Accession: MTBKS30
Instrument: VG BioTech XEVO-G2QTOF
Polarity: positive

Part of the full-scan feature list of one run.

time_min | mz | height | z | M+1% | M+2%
10.73 | 111.521 | 6.8e2 | - | - | -
10.78 | 283.267 | 5.9e2 | - | - | -
10.81 | 638.265 | 7.6e2 | 1 | 31 | -
10.81 | 609.263 | 1.2e3 | - | - | -
10.82 | 638.271 | 6.7e2 | - | - | -
10.83 | 637.266 | 1.8e3 | - | - | -
10.83 | 609.275 | 5.6e2 | 1 | 21 | -
10.85 | 636.258 | 9.5e2 | - | - | -
10.85 | 268.273 | 5.5e2 | - | - | -
10.86 | 280.264 | 1.8e3 | - | - | -
10.86 | 249.258 | 6.6e2 | - | - | -
10.87 | 263.236 | 1.0e3 | - | - | -
10.87 | 153.127 | 5.2e2 | - | - | -
10.87 | 255.232 | 8.3e2 | 1 | 13 | -
10.88 | 284.264 | 7.2e2 | - | - | -
10.88 | 265.253 | 5.1e2 | - | - | -
10.88 | 639.278 | 6.9e2 | 1 | 45 | -
10.88 | 249.260 | 6.1e2 | - | - | -
10.89 | 153.129 | 5.6e2 | - | - | -
10.89 | 465.382 | 5.5e2 | - | - | -
10.89 | 249.257 | 8.0e2 | - | - | -
10.89 | 608.278 | 5.3e2 | - | - | -
10.90 | 280.264 | 1.5e3 | - | - | -
10.90 | 297.242 | 7.3e2 | - | - | -
10.90 | 526.428 | 5.5e2 | - | - | -
10.90 | 503.326 | 5.0e2 | - | - | -
10.90 | 421.348 | 7.0e2 | - | - | -
10.91 | 620.267 | 7.0e2 | - | - | -
10.91 | 623.286 | 6.7e2 | - | - | -
10.93 | 459.320 | 6.7e2 | - | - | -
10.93 | 377.325 | 1.1e3 | - | - | -
10.93 | 608.270 | 6.1e2 | - | - | -
10.93 | 153.126 | 5.1e2 | - | - | -
10.93 | 538.445 | 1.6e3 | - | - | -
10.93 | 181.123 | 7.1e2 | - | - | -
10.94 | 458.365 | 5.2e2 | - | - | -
10.94 | 265.257 | 5.0e2 | - | - | -
10.94 | 457.368 | 1.7e3 | - | - | -
10.94 | 599.414 | 7.4e2 | - | - | -
10.94 | 620.254 | 6.9e2 | - | - | -
10.94 | 415.280 | 6.5e2 | - | - | -
10.94 | 617.424 | 6.0e2 | 1 | 35 | -
10.94 | 512.393 | 5.9e2 | - | - | -
10.94 | 531.346 | 1.7e3 | - | - | -
10.94 | 538.450 | 1.4e3 | - | - | -
10.94 | 493.388 | 1.2e3 | - | - | -
10.94 | 591.261 | 1.1e3 | - | - | -
10.94 | 449.332 | 5.2e2 | - | - | -
10.95 | 620.264 | 9.0e2 | - | - | -
10.95 | 255.229 | 5.6e2 | - | - | -
10.95 | 505.296 | 1.0e3 | - | - | -
10.95 | 547.365 | 5.4e2 | - | - | -
10.95 | 432.317 | 5.1e2 | - | - | -
10.95 | 512.402 | 7.3e2 | - | - | -
10.95 | 482.407 | 7.1e2 | - | - | -
10.95 | 532.348 | 6.6e2 | - | - | -
10.95 | 591.386 | 5.2e2 | - | - | -
10.95 | 458.374 | 6.3e2 | - | - | -
10.95 | 297.243 | 5.5e2 | - | - | -
10.95 | 413.310 | 5.1e2 | - | - | -
10.96 | 607.257 | 8.7e2 | - | - | -
10.96 | 503.333 | 8.1e2 | - | - | -
10.96 | 505.302 | 7.5e2 | - | - | -
10.96 | 622.279 | 8.0e2 | - | - | -
10.96 | 421.357 | 6.3e2 | - | - | -
10.96 | 281.256 | 6.0e2 | - | - | -
10.96 | 149.024 | 1.1e3 | - | - | -
10.96 | 449.325 | 5.4e2 | 1 | 33 | -
10.96 | 153.127 | 5.3e2 | - | - | -
10.96 | 181.121 | 7.1e2 | - | - | -
10.97 | 284.267 | 1.4e3 | - | - | -
10.97 | 459.308 | 9.0e2 | - | - | -
10.97 | 636.254 | 5.4e2 | - | - | -
10.97 | 255.232 | 7.5e2 | - | - | -
10.97 | 415.280 | 7.3e2 | - | - | -
10.97 | 653.297 | 1.5e3 | - | - | -
10.97 | 654.292 | 7.9e2 | - | - | -
10.97 | 421.351 | 6.0e2 | - | - | -
10.97 | 377.326 | 1.2e3 | - | - | -
10.98 | 653.308 | 1.4e3 | 1 | 30 | -
10.98 | 513.334 | 1.0e3 | 1 | 19 | -
10.98 | 268.273 | 1.0e3 | - | - | -
10.98 | 620.265 | 6.3e2 | - | - | -
10.98 | 333.301 | 5.7e2 | - | - | -
10.98 | 669.291 | 9.4e2 | - | - | -
10.98 | 607.250 | 6.4e2 | - | - | -
10.98 | 110.020 | 5.9e2 | - | - | -
10.98 | 608.288 | 5.9e2 | - | - | -
10.98 | 654.266 | 7.8e2 | - | - | -
10.98 | 520.437 | 6.4e2 | - | - | -
10.99 | 620.256 | 6.0e2 | - | - | -
10.99 | 653.261 | 1.3e3 | - | - | -
10.99 | 144.984 | 8.0e2 | - | - | -
10.99 | 669.306 | 5.6e2 | - | - | -
11.00 | 607.271 | 6.2e2 | - | - | -
11.01 | 525.224 | 6.2e2 | 1 | 50 | -
11.01 | 675.227 | 8.2e2 | 1 | 34 | -
11.01 | 675.213 | 6.3e2 | - | - | -
11.02 | 128.107 | 9.8e2 | - | - | -
11.02 | 639.275 | 1.7e3 | - | - | -
11.02 | 620.268 | 8.3e2 | - | - | -
11.03 | 339.346 | 1.6e3 | - | - | -
11.03 | 169.086 | 6.5e2 | - | - | -
11.03 | 605.283 | 5.9e2 | - | - | -
11.03 | 654.303 | 6.9e2 | - | - | -
11.04 | 622.275 | 9.7e2 | - | - | -
11.04 | 525.228 | 9.3e2 | - | - | -
11.04 | 171.149 | 9.0e2 | - | - | -
11.04 | 273.134 | 5.4e2 | 2 | 42 | -
11.05 | 669.290 | 5.4e2 | - | - | -
11.05 | 612.281 | 4.9e2 | - | - | -
11.06 | 669.297 | 5.8e2 | 1 | 46 | -
11.06 | 626.272 | 1.6e3 | 1 | 19 | -
11.07 | 257.267 | 1.3e3 | - | - | -
11.07 | 525.224 | 8.2e2 | - | - | -
11.07 | 607.259 | 6.4e2 | - | - | -
11.08 | 667.275 | 8.9e2 | 1 | 42 | 60
11.08 | 153.139 | 5.8e2 | - | - | -
11.09 | 202.182 | 5.0e2 | - | - | -
11.09 | 1240.515 | 9.6e2 | - | - | -
11.09 | 1240.558 | 5.2e2 | - | - | -
11.09 | 1279.496 | 7.4e2 | - | - | -
11.09 | 636.262 | 5.4e2 | - | - | -
11.09 | 637.267 | 1.2e3 | 1 | 38 | -
11.09 | 622.219 | 1.1e3 | - | - | -
11.09 | 1245.545 | 6.1e2 | - | - | -
11.10 | 1279.477 | 7.5e2 | 1 | 95 | -
11.10 | 654.264 | 7.4e2 | - | - | -
11.10 | 338.338 | 5.4e2 | - | - | -
11.10 | 85.076 | 1.6e3 | - | - | -
11.10 | 669.260 | 1.5e3 | 1 | 50 | -
11.10 | 652.293 | 7.0e2 | - | - | -
11.10 | 1240.536 | 1.3e3 | - | - | -
11.10 | 659.240 | 1.3e3 | - | - | -
11.11 | 153.138 | 6.2e2 | - | - | -
11.11 | 240.160 | 5.5e2 | - | - | -
11.11 | 273.136 | 5.2e2 | - | - | -
11.12 | 265.253 | 7.1e2 | - | - | -
11.12 | 612.282 | 9.7e2 | - | - | -
11.12 | 657.262 | 5.7e2 | - | - | -
11.12 | 607.255 | 8.4e2 | - | - | -
11.12 | 641.268 | 6.0e2 | 1 | 42 | -
11.12 | 654.309 | 1.2e3 | 1 | 42 | -
11.12 | 146.981 | 7.8e2 | - | - | -
11.12 | 284.288 | 6.5e2 | - | - | -
11.13 | 652.284 | 1.5e3 | - | - | -
11.13 | 144.982 | 1.5e3 | - | - | -
11.13 | 660.232 | 1.1e3 | - | - | -
11.13 | 267.267 | 5.8e2 | - | - | -
11.13 | 654.272 | 8.0e2 | - | - | -
11.13 | 639.291 | 6.0e2 | - | - | -
11.13 | 625.262 | 5.7e2 | - | - | -
11.13 | 338.339 | 6.0e2 | - | - | -
11.14 | 153.138 | 5.7e2 | - | - | -
11.14 | 607.273 | 5.2e2 | - | - | -
11.14 | 639.279 | 9.4e2 | - | - | -
11.14 | 647.228 | 8.4e2 | - | - | -
11.14 | 653.260 | 8.3e2 | - | - | -
11.15 | 104.107 | 7.1e2 | - | - | -
11.15 | 525.226 | 6.7e2 | - | - | -
11.15 | 651.291 | 6.1e2 | - | - | -
11.15 | 281.249 | 5.5e2 | - | - | -
11.15 | 169.084 | 5.1e2 | - | - | -
11.16 | 1213.547 | 9.1e2 | - | - | -
11.16 | 1213.526 | 6.4e2 | - | - | -
11.17 | 1186.521 | 8.2e2 | - | - | -
11.17 | 607.259 | 8.7e2 | - | - | -
11.17 | 1214.544 | 6.4e2 | - | - | -
11.17 | 659.270 | 5.0e2 | - | - | -
11.17 | 657.260 | 1.2e3 | - | - | -
11.17 | 225.168 | 5.0e2 | - | - | -
11.17 | 273.132 | 9.8e2 | 2 | 39 | -
11.17 | 594.215 | 6.0e2 | - | - | -
11.17 | 659.259 | 5.2e2 | - | - | -
11.17 | 639.254 | 5.0e2 | - | - | -
11.18 | 641.281 | 5.6e2 | - | - | -
11.18 | 626.296 | 1.6e3 | - | - | -
11.18 | 1216.592 | 6.6e2 | - | - | -
11.18 | 1187.570 | 1.2e3 | - | - | -
11.18 | 626.267 | 8.1e2 | - | - | -
11.18 | 658.266 | 5.6e2 | - | - | -
11.18 | 671.269 | 7.8e2 | 1 | 34 | -
11.18 | 202.181 | 6.5e2 | - | - | -
11.19 | 631.233 | 1.7e3 | 1 | 42 | -
11.19 | 667.280 | 7.8e2 | 1 | 48 | -
11.19 | 594.225 | 7.0e2 | - | - | -
11.19 | 1217.532 | 5.9e2 | - | - | -
11.20 | 397.167 | 5.8e2 | - | - | -
11.20 | 657.290 | 1.1e3 | - | - | -
11.20 | 240.160 | 7.1e2 | - | - | -
11.21 | 631.236 | 1.7e3 | 1 | 38 | -
11.21 | 657.301 | 7.5e2 | 1 | 45 | -
11.21 | 656.283 | 5.7e2 | - | - | -
11.21 | 657.258 | 5.5e2 | - | - | -
11.21 | 130.159 | 6.0e2 | - | - | -
11.22 | 153.137 | 6.4e2 | - | - | -
11.22 | 626.283 | 6.6e2 | - | - | -
11.22 | 638.255 | 5.6e2 | - | - | -
11.22 | 610.272 | 5.2e2 | - | - | -
11.23 | 638.266 | 6.9e2 | - | - | -
11.23 | 626.294 | 5.5e2 | - | - | -
11.24 | 638.279 | 9.1e2 | - | - | -
11.24 | 662.240 | 7.1e2 | - | - | -
11.24 | 641.281 | 5.2e2 | 1 | 26 | -
11.25 | 102.128 | 8.5e2 | - | - | -
11.25 | 240.160 | 7.5e2 | - | - | -
11.25 | 532.328 | 5.5e2 | - | - | -
11.25 | 591.264 | 1.3e3 | - | - | -
11.26 | 202.180 | 6.5e2 | - | - | -
11.26 | 526.234 | 5.0e2 | - | - | -
11.26 | 661.249 | 5.4e2 | - | - | -
11.27 | 225.167 | 5.2e2 | - | - | -
11.27 | 526.226 | 5.0e2 | - | - | -
11.27 | 339.347 | 7.3e2 | - | - | -
11.28 | 124.087 | 7.3e2 | - | - | -
11.28 | 245.118 | 5.2e2 | - | - | -
11.28 | 594.263 | 8.1e2 | - | - | -
11.28 | 339.341 | 7.5e2 | - | - | -
11.29 | 146.980 | 6.4e2 | - | - | -
11.29 | 475.378 | 8.9e2 | - | - | -
11.29 | 594.281 | 1.2e3 | - | - | -
11.29 | 169.085 | 5.3e2 | - | - | -
11.29 | 384.348 | 1.2e3 | - | - | -
11.29 | 532.344 | 6.8e2 | - | - | -
11.29 | 422.302 | 1.0e3 | - | - | -
11.30 | 505.295 | 1.1e3 | - | - | -
11.30 | 531.344 | 1.2e3 | - | - | -
11.31 | 640.277 | 5.5e2 | 1 | 45 | -
11.32 | 639.272 | 7.2e2 | - | - | -
11.32 | 531.334 | 6.3e2 | - | - | -
11.33 | 639.296 | 7.0e2 | - | - | -
11.33 | 621.268 | 7.0e2 | - | - | -
11.33 | 531.352 | 6.0e2 | - | - | -
11.33 | 594.289 | 6.0e2 | - | - | -
11.33 | 202.178 | 7.0e2 | - | - | -
11.33 | 621.276 | 9.0e2 | - | - | -
11.33 | 532.331 | 7.5e2 | - | - | -
11.33 | 135.080 | 1.4e3 | - | - | -
11.33 | 153.139 | 8.2e2 | - | - | -
11.33 | 202.181 | 7.1e2 | - | - | -
11.34 | 526.231 | 8.4e2 | - | - | -
11.34 | 662.261 | 5.7e2 | - | - | -
11.34 | 245.116 | 5.5e2 | - | - | -
11.34 | 169.086 | 5.0e2 | - | - | -
11.34 | 225.170 | 5.5e2 | - | - | -
11.35 | 621.268 | 9.7e2 | - | - | -
11.35 | 587.326 | 5.1e2 | - | - | -
11.35 | 124.086 | 6.1e2 | - | - | -
11.36 | 532.323 | 6.6e2 | - | - | -
11.36 | 104.107 | 9.5e2 | - | - | -
11.36 | 102.128 | 1.0e3 | - | - | -
11.36 | 640.298 | 6.4e2 | - | - | -
11.37 | 124.088 | 6.3e2 | - | - | -
11.37 | 245.116 | 5.4e2 | 1 | 14 | -
11.38 | 621.262 | 5.5e2 | - | - | -
11.38 | 608.367 | 5.2e2 | - | - | -
11.38 | 640.289 | 1.3e3 | - | - | -
11.38 | 638.286 | 5.6e2 | - | - | -
11.38 | 1253.560 | 5.2e2 | - | - | -
11.39 | 1212.567 | 5.9e2 | - | - | -
11.39 | 611.311 | 5.1e2 | - | - | -
11.39 | 647.242 | 7.3e2 | - | - | -
11.39 | 608.234 | 1.4e3 | - | - | -
11.39 | 274.139 | 1.4e3 | - | - | -
11.39 | 608.364 | 7.6e2 | - | - | -
11.40 | 657.287 | 7.6e2 | - | - | -
11.40 | 694.295 | 6.5e2 | 1 | 35 | -
11.40 | 652.301 | 5.3e2 | - | - | -
11.40 | 647.251 | 1.2e3 | - | - | -
11.40 | 638.276 | 1.0e3 | - | - | -
11.40 | 1212.572 | 8.4e2 | - | - | -
11.41 | 673.292 | 5.9e2 | - | - | -
11.41 | 671.271 | 8.5e2 | - | - | -
11.41 | 647.244 | 1.0e3 | - | - | -
11.41 | 638.302 | 1.4e3 | - | - | -
11.41 | 1216.598 | 1.1e3 | - | - | -
11.41 | 621.277 | 6.2e2 | - | - | -
11.41 | 274.641 | 5.6e2 | - | - | -
11.42 | 647.250 | 1.2e3 | - | - | -
11.42 | 656.293 | 8.2e2 | - | - | -
11.42 | 525.233 | 5.1e2 | - | - | -
11.45 | 289.142 | 5.3e2 | - | - | -
11.45 | 636.294 | 6.5e2 | - | - | -
11.46 | 171.149 | 6.9e2 | - | - | -
11.46 | 338.343 | 8.2e2 | - | - | -
11.46 | 282.299 | 6.1e2 | - | - | -
11.47 | 675.250 | 9.3e2 | - | - | -
11.47 | 429.230 | 8.1e2 | - | - | -
11.47 | 653.297 | 1.5e3 | - | - | -
11.47 | 338.336 | 7.0e2 | - | - | -
11.47 | 284.295 | 1.3e3 | - | - | -
11.48 | 675.262 | 6.3e2 | - | - | -
11.48 | 153.138 | 5.4e2 | - | - | -
11.48 | 289.141 | 5.2e2 | - | - | -
11.48 | 135.080 | 1.4e3 | - | - | -
11.48 | 311.317 | 6.3e2 | - | - | -
11.49 | 167.034 | 6.8e2 | - | - | -
11.49 | 149.023 | 1.8e3 | - | - | -
11.49 | 430.245 | 8.8e2 | - | - | -
11.49 | 609.305 | 7.5e2 | - | - | -
11.49 | 579.257 | 6.0e2 | - | - | -
11.49 | 245.112 | 5.2e2 | - | - | -
11.49 | 579.268 | 5.5e2 | - | - | -
11.50 | 279.159 | 6.1e2 | - | - | -
11.50 | 490.289 | 6.4e2 | 1 | 40 | -
11.50 | 985.643 | 7.5e2 | - | - | -
11.50 | 336.328 | 1.5e3 | 1 | 15 | -
11.50 | 809.532 | 6.3e2 | - | - | -
11.50 | 854.568 | 5.4e2 | - | - | -
11.50 | 898.607 | 7.2e2 | 1 | 51 | -
11.50 | 245.116 | 6.5e2 | - | - | -
11.51 | 512.304 | 6.0e2 | - | - | -
11.51 | 810.549 | 5.1e2 | - | - | -
11.51 | 130.159 | 5.1e2 | - | - | -
11.51 | 853.566 | 1.6e3 | - | - | -
11.51 | 854.558 | 7.0e2 | - | - | -
11.51 | 279.159 | 5.0e2 | - | - | -
11.52 | 897.593 | 1.6e3 | - | - | -
11.52 | 985.648 | 5.6e2 | - | - | -
11.52 | 941.617 | 1.3e3 | 1 | 64 | -
11.53 | 810.538 | 5.5e2 | - | - | -
11.53 | 765.504 | 1.1e3 | - | - | -
11.53 | 677.471 | 9.5e2 | - | - | -
11.54 | 809.542 | 1.6e3 | - | - | -
11.54 | 645.255 | 6.2e2 | - | - | -
11.54 | 678.461 | 5.7e2 | - | - | -
11.54 | 124.087 | 6.7e2 | - | - | -
11.54 | 941.632 | 5.5e2 | - | - | -
11.54 | 289.143 | 5.9e2 | - | - | -
11.54 | 941.603 | 5.5e2 | - | - | -
11.55 | 765.513 | 1.6e3 | 1 | 57 | -
11.55 | 854.580 | 5.9e2 | - | - | -
11.55 | 512.308 | 5.5e2 | - | - | -
11.55 | 429.243 | 1.3e3 | - | - | -
11.55 | 678.479 | 5.8e2 | - | - | -
11.56 | 656.534 | 6.3e2 | 1 | 32 | -
11.56 | 854.565 | 7.5e2 | - | - | -
11.56 | 700.555 | 5.7e2 | 1 | 67 | -
11.56 | 722.491 | 7.6e2 | - | - | -
11.56 | 612.510 | 8.7e2 | - | - | -
11.56 | 512.305 | 5.2e2 | - | - | -
11.57 | 634.438 | 6.4e2 | 1 | 49 | -
11.57 | 722.479 | 5.0e2 | - | - | -
11.58 | 785.462 | 1.6e3 | 1 | 45 | -
11.58 | 634.447 | 6.1e2 | - | - | -
11.58 | 391.281 | 5.8e2 | - | - | -
11.58 | 589.409 | 1.5e3 | - | - | -
11.58 | 568.482 | 5.9e2 | 1 | 36 | -
11.59 | 853.550 | 5.5e2 | - | - | -
11.59 | 457.332 | 9.8e2 | - | - | -
11.59 | 810.547 | 6.9e2 | - | - | -
11.59 | 634.437 | 6.3e2 | 1 | 42 | -
11.59 | 722.498 | 6.7e2 | - | - | -
11.59 | 153.138 | 6.0e2 | - | - | -
11.59 | 501.356 | 1.3e3 | - | - | -
11.59 | 898.601 | 5.8e2 | - | - | -
11.59 | 546.385 | 5.7e2 | - | - | -
11.60 | 524.454 | 5.7e2 | - | - | -
11.60 | 785.470 | 1.4e3 | - | - | -
11.60 | 545.383 | 1.2e3 | - | - | -
11.60 | 678.463 | 7.7e2 | - | - | -
11.60 | 607.285 | 9.9e2 | - | - | -
11.61 | 853.567 | 9.8e2 | - | - | -
11.61 | 608.294 | 7.3e2 | - | - | -
11.61 | 785.447 | 7.1e2 | - | - | -
11.61 | 171.149 | 7.6e2 | - | - | -
11.61 | 413.307 | 6.7e2 | - | - | -
11.61 | 897.574 | 5.3e2 | - | - | -
11.61 | 335.196 | 5.3e2 | - | - | -
11.61 | 897.602 | 8.3e2 | - | - | -
11.61 | 678.471 | 5.3e2 | - | - | -
11.62 | 633.443 | 9.9e2 | - | - | -
11.62 | 897.589 | 7.6e2 | - | - | -
11.62 | 457.324 | 6.5e2 | - | - | -
11.62 | 545.397 | 7.0e2 | - | - | -
11.63 | 765.500 | 7.0e2 | - | - | -
11.63 | 608.300 | 5.4e2 | 1 | 27 | -
11.63 | 413.301 | 6.9e2 | 1 | 31 | -
11.63 | 545.378 | 6.1e2 | - | - | -
11.64 | 897.574 | 5.0e2 | - | - | -
11.64 | 413.307 | 6.9e2 | - | - | -
11.64 | 897.592 | 5.7e2 | 1 | 79 | -
11.65 | 853.570 | 6.5e2 | - | - | -
11.66 | 721.485 | 5.0e2 | - | - | -
11.66 | 765.509 | 5.7e2 | - | - | -
11.66 | 633.426 | 6.3e2 | - | - | -
11.67 | 135.080 | 1.4e3 | - | - | -
11.67 | 289.140 | 5.3e2 | - | - | -
11.68 | 607.291 | 1.0e3 | - | - | -
11.69 | 245.118 | 6.9e2 | 1 | 21 | -
11.69 | 146.980 | 5.3e2 | - | - | -
11.69 | 607.281 | 5.1e2 | - | - | -
11.69 | 853.574 | 5.7e2 | - | - | -
11.70 | 367.192 | 5.8e2 | 1 | 26 | -
11.70 | 245.115 | 9.1e2 | - | - | -
11.71 | 526.230 | 9.0e2 | - | - | -
11.72 | 335.200 | 5.7e2 | - | - | -
11.72 | 457.272 | 1.0e3 | - | - | -
11.73 | 419.316 | 7.7e2 | 1 | 29 | -
11.74 | 349.176 | 6.2e2 | 1 | 22 | -
